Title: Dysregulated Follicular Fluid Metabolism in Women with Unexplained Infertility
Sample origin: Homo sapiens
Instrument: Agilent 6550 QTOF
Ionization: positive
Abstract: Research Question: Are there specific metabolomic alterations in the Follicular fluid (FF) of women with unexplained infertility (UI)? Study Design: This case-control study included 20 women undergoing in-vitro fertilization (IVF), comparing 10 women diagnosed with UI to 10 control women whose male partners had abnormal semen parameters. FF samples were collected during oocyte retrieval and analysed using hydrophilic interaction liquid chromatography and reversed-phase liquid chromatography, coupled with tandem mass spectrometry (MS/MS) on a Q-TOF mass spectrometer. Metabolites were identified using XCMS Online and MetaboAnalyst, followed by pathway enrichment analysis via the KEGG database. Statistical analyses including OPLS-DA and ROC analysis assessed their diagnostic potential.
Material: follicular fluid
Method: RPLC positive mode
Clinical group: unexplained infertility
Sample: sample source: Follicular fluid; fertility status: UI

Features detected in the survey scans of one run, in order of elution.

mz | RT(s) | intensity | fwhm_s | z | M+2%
174.1147 | 92 | 2.7e3 | 29 | - | -
175.1431 | 92 | 2.6e3 | 25 | - | -
329.1527 | 92 | 2.6e3 | 33 | - | -
192.0634 | 92 | 2.6e3 | 33 | - | -
266.1560 | 92 | 2.4e3 | 20 | - | -
165.0881 | 92 | 2.3e3 | 29 | - | -
267.1167 | 92 | 2.1e3 | 25 | - | -
126.0899 | 92 | 1.7e3 | 62 | - | -
189.9887 | 92 | 1.5e3 | 144 | - | -
103.0372 | 92 | 1.3e3 | 20 | - | -
172.1296 | 92 | 1.3e3 | 37 | - | -
269.1328 | 92 | 1.2e3 | 102 | - | -
172.9863 | 92 | 1.2e3 | 144 | - | -
214.9688 | 92 | 1.1e3 | 87 | - | -
154.9881 | 92 | 1.1e3 | 139 | - | -
309.1259 | 92 | 1.1e3 | 25 | - | -
206.1344 | 92 | 9.6e2 | 54 | - | -
250.1602 | 92 | 8.9e2 | 29 | - | -
238.0291 | 92 | 8.7e2 | 124 | - | -
191.9657 | 92 | 8.4e2 | 40 | - | -
207.0774 | 92 | 8.1e2 | 113 | - | -
318.1865 | 92 | 7.7e2 | 17 | - | -
169.0480 | 92 | 7.7e2 | 71 | - | -
133.9258 | 92 | 6.9e2 | 49 | - | -
279.0738 | 92 | 6.6e2 | 54 | - | -
151.0820 | 96 | 6.4e3 | 29 | - | -
235.1157 | 96 | 5.2e3 | 35 | - | -
137.0661 | 96 | 4.3e3 | 46 | - | -
143.1149 | 96 | 4.1e3 | 29 | - | -
247.1048 | 96 | 4.0e3 | 29 | - | -
199.1031 | 96 | 3.3e3 | 25 | - | -
178.0608 | 96 | 3.3e3 | 29 | - | -
203.1464 | 96 | 3.0e3 | 25 | - | -
173.1261 | 96 | 2.7e3 | 25 | - | -
180.0622 | 96 | 2.2e3 | 34 | - | -
155.0779 | 96 | 2.2e3 | 17 | - | -
298.0926 | 96 | 2.0e3 | 33 | - | -
211.1380 | 96 | 1.2e3 | 17 | - | -
176.0685 | 96 | 1.2e3 | 77 | - | -
169.9875 | 96 | 1.2e3 | 133 | - | -
211.0176 | 96 | 1.1e3 | 139 | - | -
239.0476 | 96 | 1.1e3 | 130 | - | -
237.0311 | 96 | 1.1e3 | 128 | - | -
299.1451 | 96 | 1.0e3 | 41 | - | -
154.1302 | 96 | 9.7e2 | 37 | - | -
190.1402 | 96 | 9.2e2 | 54 | - | -
187.0004 | 96 | 9.1e2 | 53 | - | -
145.9633 | 96 | 7.3e2 | 40 | - | -
158.0175 | 96 | 5.6e2 | 58 | - | -
172.0938 | 100 | 1.2e4 | 21 | - | -
164.9182 | 100 | 4.4e3 | 50 | - | -
172.0371 | 100 | 3.5e3 | 16 | - | -
246.1284 | 100 | 1.8e3 | 82 | - | -
226.1027 | 100 | 1.5e3 | 21 | - | -
183.1457 | 100 | 1.4e3 | 41 | - | -
148.0367 | 100 | 1.1e3 | 33 | - | -
141.9809 | 100 | 9.4e2 | 137 | - | -
142.9364 | 100 | 8.6e2 | 24 | - | -
119.5485 | 100 | 6.3e2 | 37 | - | -
216.9647 | 100 | 6.3e2 | 28 | - | -
198.9982 | 104 | 4.2e3 | 148 | - | -
128.0569 | 104 | 1.7e3 | 74 | - | -
141.0374 | 104 | 9.2e2 | 32 | - | -
235.1618 | 109 | 1.9e3 | 15 | - | -
306.8482 | 109 | 7.0e2 | 32 | - | -
125.0213 | 113 | 9.8e2 | 112 | - | -
189.1256 | 113 | 6.1e2 | 33 | - | -
184.0707 | 116 | 5.0e3 | 20 | - | -
130.1566 | 116 | 3.4e3 | 139 | - | -
136.5634 | 116 | 2.8e3 | 124 | - | -
218.0198 | 116 | 1.2e3 | 139 | - | -
109.0388 | 116 | 9.9e2 | 45 | - | -
274.9796 | 116 | 9.2e2 | 112 | - | -
256.0433 | 116 | 5.0e2 | 15 | - | -
280.0880 | 120 | 4.1e3 | 24 | - | -
332.0289 | 120 | 8.5e2 | 16 | - | -
316.0092 | 120 | 7.5e2 | 110 | - | -
329.0259 | 120 | 5.4e2 | 84 | - | -
170.0959 | 125 | 2.9e3 | 20 | - | -
142.1201 | 125 | 2.7e3 | 57 | - | -
336.0832 | 125 | 1.7e3 | 21 | - | -
346.9933 | 125 | 9.7e2 | 17 | - | -
209.0745 | 125 | 9.4e2 | 80 | - | -
216.1562 | 125 | 6.9e2 | 70 | - | -
130.0627 | 129 | 5.2e3 | 78 | - | -
257.0404 | 129 | 2.5e3 | 159 | - | -
157.0683 | 129 | 2.2e3 | 135 | - | -
188.1244 | 129 | 2.2e3 | 58 | - | -
124.0391 | 129 | 1.9e3 | 72 | - | -
233.1241 | 129 | 1.5e3 | 38 | - | -
172.0141 | 129 | 1.5e3 | 82 | - | -
202.1149 | 129 | 1.4e3 | 21 | - | -
252.1402 | 129 | 1.3e3 | 39 | - | -
189.0327 | 129 | 1.2e3 | 119 | - | -
237.1091 | 129 | 7.2e2 | 81 | - | -
221.1125 | 129 | 7.1e2 | 100 | - | -
144.9795 | 129 | 6.7e2 | 37 | - | -
208.9523 | 129 | 6.1e2 | 72 | - | -
259.1672 | 129 | 5.5e2 | 17 | - | -
146.1153 | 133 | 7.7e3 | 42 | - | -
135.0496 | 133 | 3.4e3 | 49 | - | -
239.0783 | 133 | 2.2e3 | 72 | - | -
141.0891 | 133 | 1.6e3 | 88 | - | -
129.0531 | 133 | 1.4e3 | 77 | - | -
313.1582 | 133 | 1.2e3 | 50 | - | -
267.1185 | 133 | 1.2e3 | 52 | - | -
211.1314 | 133 | 1.0e3 | 39 | - | -
214.0497 | 133 | 9.7e2 | 25 | - | -
133.9695 | 133 | 9.3e2 | 116 | - | -
191.0822 | 133 | 8.8e2 | 112 | - | -
268.0022 | 133 | 8.0e2 | 97 | - | -
246.0721 | 133 | 7.0e2 | 47 | - | -
104.0556 | 133 | 6.4e2 | 21 | - | -
304.1714 | 133 | 5.1e2 | 25 | - | -
168.0630 | 137 | 1.3e4 | 37 | - | -
149.0938 | 137 | 4.3e3 | 104 | - | -
150.0883 | 137 | 3.1e3 | 43 | - | -
315.0100 | 137 | 2.7e3 | 144 | - | -
115.0728 | 137 | 2.3e3 | 88 | - | -
137.0937 | 137 | 1.9e3 | 120 | - | -
213.1172 | 137 | 1.9e3 | 43 | - | -
176.1253 | 137 | 1.8e3 | 54 | - | -
162.0509 | 137 | 1.5e3 | 76 | - | -
155.1054 | 137 | 1.4e3 | 59 | - | -
147.0566 | 137 | 1.4e3 | 50 | - | -
182.1149 | 137 | 1.3e3 | 61 | - | -
299.1510 | 137 | 1.3e3 | 60 | - | -
323.0912 | 137 | 9.7e2 | 67 | - | -
129.0672 | 137 | 9.1e2 | 73 | - | -
276.1098 | 137 | 7.0e2 | 55 | - | -
214.1045 | 137 | 6.7e2 | 25 | - | -
301.1164 | 137 | 6.5e2 | 77 | - | -
240.1207 | 137 | 6.2e2 | 29 | - | -
177.0670 | 142 | 9.8e3 | 167 | - | -
174.1457 | 142 | 8.3e3 | 29 | 1 | -
245.1250 | 142 | 7.5e3 | 56 | - | -
143.0790 | 142 | 4.6e3 | 29 | - | -
167.1037 | 142 | 4.3e3 | 72 | - | -
315.2273 | 142 | 4.0e3 | 72 | 1 | -
165.0976 | 142 | 3.9e3 | 35 | - | -
149.0674 | 142 | 2.6e3 | 47 | - | -
227.1244 | 142 | 2.6e3 | 53 | - | -
155.0666 | 142 | 2.4e3 | 37 | - | -
163.0490 | 142 | 2.0e3 | 61 | - | -
148.0385 | 142 | 1.9e3 | 47 | - | -
199.1386 | 142 | 1.9e3 | 34 | - | -
190.0831 | 142 | 1.5e3 | 66 | - | -
189.1569 | 142 | 1.5e3 | 39 | - | -
290.1558 | 142 | 1.3e3 | 47 | - | -
216.1203 | 142 | 1.3e3 | 61 | - | -
210.1103 | 142 | 1.1e3 | 71 | - | -
178.0670 | 142 | 1.1e3 | 88 | - | -
141.0649 | 142 | 1.0e3 | 25 | - | -
243.1135 | 142 | 1.0e3 | 51 | - | -
114.0144 | 142 | 1.0e3 | 97 | - | -
303.0948 | 142 | 1.0e3 | 48 | - | -
170.1155 | 142 | 9.4e2 | 37 | - | -
276.9746 | 142 | 9.3e2 | 124 | - | -
318.1857 | 142 | 8.5e2 | 54 | - | -
100.0368 | 142 | 7.8e2 | 76 | - | -
311.1429 | 142 | 7.7e2 | 47 | - | -
352.2284 | 142 | 6.7e2 | 29 | - | -
117.0209 | 142 | 6.3e2 | 29 | - | -
229.0624 | 142 | 5.1e2 | 17 | - | -
272.1690 | 142 | 4.8e2 | 21 | - | -
187.0910 | 146 | 1.4e4 | 47 | 1 | 5
207.1094 | 146 | 8.7e3 | 42 | - | -
201.0698 | 146 | 8.1e3 | 106 | - | -
125.0580 | 146 | 6.1e3 | 145 | - | -
201.1061 | 146 | 4.8e3 | 63 | - | -
200.1248 | 146 | 3.4e3 | 65 | - | -
150.0895 | 146 | 3.0e3 | 51 | - | -
151.1093 | 146 | 2.9e3 | 58 | - | -
125.0941 | 146 | 2.4e3 | 76 | - | -
107.0836 | 146 | 2.2e3 | 100 | - | -
138.0891 | 146 | 2.2e3 | 118 | - | -
127.0715 | 146 | 2.2e3 | 44 | - | -
174.1101 | 146 | 1.8e3 | 49 | - | -
240.0747 | 146 | 1.6e3 | 40 | - | -
101.0587 | 146 | 1.6e3 | 53 | - | -
126.0984 | 146 | 1.5e3 | 65 | - | -
181.1187 | 146 | 1.5e3 | 25 | - | -
176.0357 | 146 | 1.4e3 | 37 | - | -
164.0757 | 146 | 1.4e3 | 42 | - | -
119.5662 | 146 | 1.1e3 | 70 | - | -
225.1444 | 146 | 1.1e3 | 91 | - | -
144.0627 | 146 | 1.1e3 | 78 | - | -
135.1146 | 146 | 1.0e3 | 103 | - | -
200.0900 | 146 | 1.0e3 | 89 | - | -
198.0923 | 146 | 9.3e2 | 39 | - | -
113.0222 | 146 | 8.7e2 | 81 | - | -
179.0274 | 146 | 8.3e2 | 69 | - | -
191.1397 | 146 | 8.1e2 | 44 | - | -
265.1725 | 146 | 8.1e2 | 44 | - | -
163.0720 | 146 | 8.0e2 | 69 | - | -
251.0878 | 146 | 7.7e2 | 29 | - | -
287.2400 | 146 | 7.6e2 | 25 | - | -
228.1226 | 146 | 7.6e2 | 62 | - | -
191.1025 | 146 | 7.1e2 | 77 | - | -
214.1407 | 146 | 7.0e2 | 37 | - | -
172.1663 | 146 | 6.5e2 | 79 | - | -
161.1327 | 146 | 6.3e2 | 67 | - | -
164.1049 | 146 | 6.1e2 | 51 | - | -
284.2904 | 146 | 6.0e2 | 88 | - | -
223.0907 | 146 | 6.0e2 | 63 | - | -
218.1716 | 150 | 7.1e3 | 43 | 1 | -
175.0353 | 150 | 4.9e3 | 106 | - | -
139.1095 | 150 | 3.2e3 | 85 | - | -
145.0471 | 150 | 3.0e3 | 44 | - | -
108.0657 | 150 | 2.9e3 | 53 | - | -
137.0587 | 150 | 2.3e3 | 59 | - | -
229.0971 | 150 | 2.3e3 | 68 | - | -
126.0546 | 150 | 2.2e3 | 43 | - | -
241.1143 | 150 | 1.6e3 | 50 | - | -
193.1193 | 150 | 1.4e3 | 65 | - | -
251.0525 | 150 | 1.3e3 | 125 | - | -
193.0852 | 150 | 1.3e3 | 77 | - | -
223.1298 | 150 | 1.1e3 | 73 | - | -
131.0670 | 150 | 1.1e3 | 73 | - | -
177.1250 | 150 | 1.0e3 | 49 | - | -
239.0998 | 150 | 1.0e3 | 23 | - | -
200.1612 | 150 | 9.5e2 | 77 | - | -
175.1092 | 150 | 9.4e2 | 36 | - | -
243.1092 | 150 | 8.9e2 | 64 | - | -
256.2594 | 150 | 8.8e2 | 80 | - | -
300.1414 | 150 | 8.2e2 | 56 | - | -
233.1467 | 150 | 8.2e2 | 68 | - | -
230.1366 | 150 | 7.7e2 | 51 | - | -
110.1018 | 150 | 7.6e2 | 60 | - | -
297.1300 | 150 | 7.2e2 | 79 | - | -
281.1354 | 150 | 7.0e2 | 72 | - | -
366.7156 | 150 | 7.0e2 | 68 | - | -
255.1137 | 150 | 6.7e2 | 29 | - | -
231.1163 | 150 | 6.0e2 | 29 | - | -
258.0383 | 150 | 5.9e2 | 112 | - | -
224.0658 | 150 | 5.6e2 | 56 | - | -
230.0417 | 150 | 5.5e2 | 39 | - | -
121.0990 | 154 | 2.6e3 | 68 | - | -
271.1644 | 154 | 2.5e3 | 60 | - | -
381.1242 | 154 | 2.2e3 | 102 | - | -
137.0215 | 154 | 2.0e3 | 136 | - | -
152.0518 | 154 | 1.9e3 | 69 | - | -
319.1602 | 154 | 1.9e3 | 36 | 1 | -
133.0822 | 154 | 1.8e3 | 80 | - | -
211.0916 | 154 | 1.7e3 | 69 | - | -
276.1768 | 154 | 1.1e3 | 44 | - | -
172.1495 | 154 | 9.8e2 | 64 | - | -
171.0990 | 154 | 9.2e2 | 42 | - | -
316.1708 | 154 | 8.9e2 | 68 | - | -
192.9261 | 154 | 8.4e2 | 118 | - | -
159.0414 | 154 | 8.4e2 | 56 | - | -
333.0207 | 154 | 8.2e2 | 101 | - | -
329.1084 | 154 | 8.1e2 | 82 | - | -
137.1299 | 154 | 8.0e2 | 81 | - | -
260.1462 | 154 | 7.2e2 | 65 | - | -
235.0734 | 154 | 7.2e2 | 66 | - | -
191.9371 | 154 | 6.8e2 | 96 | - | -
306.7608 | 154 | 6.5e2 | 59 | - | -
140.1062 | 154 | 5.7e2 | 44 | - | -
452.8753 | 154 | 5.5e2 | 55 | - | -
241.1440 | 154 | 5.2e2 | 25 | - | -
353.1003 | 154 | 5.2e2 | 43 | - | -
118.1207 | 158 | 1.2e4 | 51 | 1 | -
165.0287 | 158 | 1.0e4 | 72 | - | -
127.5550 | 158 | 9.1e3 | 164 | - | -
190.0296 | 158 | 2.5e3 | 52 | - | -
251.1567 | 158 | 1.6e3 | 65 | - | -
141.0505 | 158 | 1.3e3 | 49 | - | -
134.0671 | 158 | 1.2e3 | 93 | - | -
142.0469 | 158 | 7.6e2 | 53 | - | -
310.7548 | 158 | 6.1e2 | 55 | - | -
240.0253 | 158 | 5.9e2 | 43 | - | -
157.1305 | 158 | 5.9e2 | 77 | - | -
181.0942 | 162 | 6.2e3 | 55 | - | -
157.0146 | 162 | 2.3e3 | 153 | - | -
151.0368 | 162 | 2.1e3 | 147 | - | -
172.0057 | 162 | 1.7e3 | 59 | - | -
207.0568 | 162 | 5.0e2 | 63 | - | -
187.0078 | 167 | 1.2e3 | 62 | - | -
202.0734 | 167 | 8.7e2 | 96 | - | -
161.0699 | 167 | 5.5e2 | 22 | - | -
368.7127 | 167 | 5.4e2 | 55 | - | -
221.0729 | 167 | 4.4e2 | 31 | - | -
143.1153 | 169 | 6.8e3 | 51 | - | -
105.0352 | 169 | 2.9e3 | 54 | - | -
245.0941 | 169 | 2.5e3 | 68 | - | -
205.1855 | 169 | 2.0e3 | 54 | - | -
100.1104 | 169 | 1.7e3 | 51 | - | -
287.1000 | 169 | 1.0e3 | 77 | - | -
155.9721 | 169 | 9.5e2 | 124 | - | -
300.9109 | 169 | 5.1e2 | 88 | - | -
191.9656 | 169 | 5.1e2 | 30 | - | -
134.8844 | 169 | 4.5e2 | 19 | - | -
160.1307 | 174 | 4.1e3 | 71 | - | -
304.0771 | 174 | 1.8e3 | 103 | - | -
190.9295 | 174 | 9.7e2 | 120 | - | -
144.9893 | 174 | 8.5e2 | 54 | - | -
308.7579 | 174 | 7.7e2 | 80 | - | -
119.5483 | 174 | 6.2e2 | 50 | - | -
317.0074 | 174 | 6.1e2 | 38 | - | -
123.1146 | 177 | 7.4e3 | 75 | 1 | -
162.0494 | 177 | 1.4e3 | 62 | - | -
182.0961 | 177 | 8.6e2 | 22 | - | -
190.8449 | 177 | 6.7e2 | 55 | - | -
145.9636 | 177 | 6.7e2 | 59 | - | -
166.0325 | 177 | 6.6e2 | 56 | - | -
169.0458 | 177 | 6.2e2 | 24 | - | -
175.9929 | 177 | 6.2e2 | 43 | - | -
103.0929 | 181 | 3.6e3 | 58 | - | -
158.1151 | 181 | 2.9e3 | 50 | - | -
272.0513 | 181 | 1.1e3 | 88 | - | -
271.2345 | 181 | 9.9e2 | 68 | - | -
128.9489 | 181 | 7.5e2 | 30 | - | -
239.0270 | 181 | 6.5e2 | 55 | - | -
231.0842 | 181 | 5.9e2 | 22 | - | -
192.8420 | 181 | 5.8e2 | 51 | - | -
275.1061 | 185 | 3.8e3 | 101 | - | -
184.1665 | 185 | 2.7e3 | 58 | - | -
128.1051 | 185 | 2.3e3 | 62 | - | -
173.9966 | 185 | 1.6e3 | 144 | - | -
246.1832 | 185 | 1.5e3 | 51 | - | -
159.9690 | 185 | 1.0e3 | 132 | - | -
199.0893 | 185 | 7.9e2 | 34 | - | -
152.0138 | 185 | 6.4e2 | 26 | - | -
250.1507 | 185 | 6.3e2 | 28 | - | -
250.8001 | 185 | 6.2e2 | 34 | - | -
245.1860 | 185 | 5.9e2 | 15 | - | -
255.1172 | 185 | 5.4e2 | 26 | - | -
246.0939 | 185 | 5.0e2 | 19 | - | -
146.1102 | 188 | 2.8e3 | 29 | - | -
169.1163 | 188 | 1.4e3 | 44 | - | -
142.0837 | 192 | 8.4e3 | 54 | - | -
109.0734 | 192 | 3.1e3 | 116 | - | -
110.5396 | 192 | 1.1e3 | 125 | - | -
158.0660 | 192 | 6.5e2 | 28 | - | -
439.3238 | 197 | 8.0e3 | 25 | 1 | 31
304.1269 | 197 | 9.1e2 | 79 | - | -
440.0819 | 197 | 6.6e2 | 19 | - | -
186.1460 | 200 | 3.2e3 | 78 | - | -
245.0545 | 204 | 1.1e3 | 83 | - | -
621.2624 | 210 | 1.2e3 | 29 | - | -
450.0229 | 210 | 9.2e2 | 33 | - | -
170.0570 | 212 | 1.7e4 | 59 | 1 | -
115.0522 | 212 | 1.0e4 | 59 | - | -
142.0625 | 212 | 6.8e3 | 59 | - | -
230.1825 | 212 | 3.7e3 | 74 | - | -
160.0730 | 212 | 3.7e3 | 64 | - | -
493.2746 | 212 | 1.5e3 | 21 | - | -
141.0541 | 212 | 1.5e3 | 62 | - | -
117.0555 | 216 | 1.4e4 | 59 | - | -
143.0705 | 216 | 1.2e4 | 59 | - | -
168.1100 | 216 | 9.1e3 | 52 | - | -
383.9325 | 216 | 2.2e3 | 35 | - | -
458.0932 | 216 | 1.0e3 | 36 | - | -
443.0051 | 222 | 6.7e3 | 51 | 1 | 64
472.0874 | 222 | 1.3e3 | 40 | - | -
385.9298 | 222 | 1.2e3 | 31 | - | -
693.2228 | 224 | 4.8e3 | 33 | 2 | -
694.2235 | 224 | 4.4e3 | 36 | 2 | -
737.1764 | 224 | 2.9e3 | 35 | 1 | 48
474.0011 | 224 | 1.3e3 | 40 | - | -
422.0610 | 224 | 1.3e3 | 38 | - | -
752.2647 | 224 | 1.0e3 | 35 | - | -
758.1463 | 228 | 6.5e3 | 33 | - | -
833.8042 | 228 | 4.7e3 | 27 | 2 | -
218.1713 | 228 | 4.2e3 | 33 | - | -
102.1260 | 228 | 4.2e3 | 79 | - | -
773.2321 | 228 | 2.1e3 | 51 | - | -
472.0039 | 228 | 1.7e3 | 51 | - | -
458.1583 | 228 | 1.7e3 | 20 | - | -
696.2225 | 228 | 1.6e3 | 53 | - | -
675.7366 | 228 | 1.6e3 | 16 | - | -
376.2272 | 228 | 1.2e3 | 39 | - | -
178.1193 | 228 | 1.2e3 | 50 | - | -
753.2625 | 228 | 1.1e3 | 31 | - | -
815.8161 | 233 | 1.7e4 | 27 | 2 | -
112.0743 | 233 | 1.5e4 | 105 | - | -
218.1350 | 233 | 1.4e4 | 36 | 1 | -
171.1465 | 233 | 1.3e4 | 42 | 1 | -
974.8846 | 233 | 1.1e4 | 31 | 1 | -
487.6945 | 233 | 8.2e3 | 31 | 2 | -
724.1657 | 233 | 4.3e3 | 56 | - | -
718.1998 | 233 | 2.4e3 | 47 | - | -
767.2582 | 233 | 2.2e3 | 51 | - | -
791.1987 | 233 | 1.9e3 | 29 | - | -
782.1239 | 233 | 1.2e3 | 15 | - | -
126.0908 | 233 | 1.2e3 | 47 | - | -
823.8064 | 235 | 1.2e4 | 38 | 2 | -
982.3735 | 235 | 1.0e4 | 38 | 2 | -
831.7919 | 235 | 3.2e3 | 35 | 2 | -
451.1069 | 235 | 2.9e3 | 62 | - | -
755.2223 | 235 | 2.8e3 | 54 | - | -
990.8613 | 235 | 2.4e3 | 35 | - | -
434.1282 | 235 | 2.2e3 | 75 | - | -
801.2270 | 235 | 2.1e3 | 51 | - | -
993.8660 | 235 | 2.0e3 | 38 | - | -
746.1471 | 235 | 1.9e3 | 43 | - | -
684.2276 | 235 | 1.5e3 | 29 | - | -
289.1215 | 235 | 1.4e3 | 59 | - | -
804.8305 | 239 | 9.0e3 | 35 | 2 | -
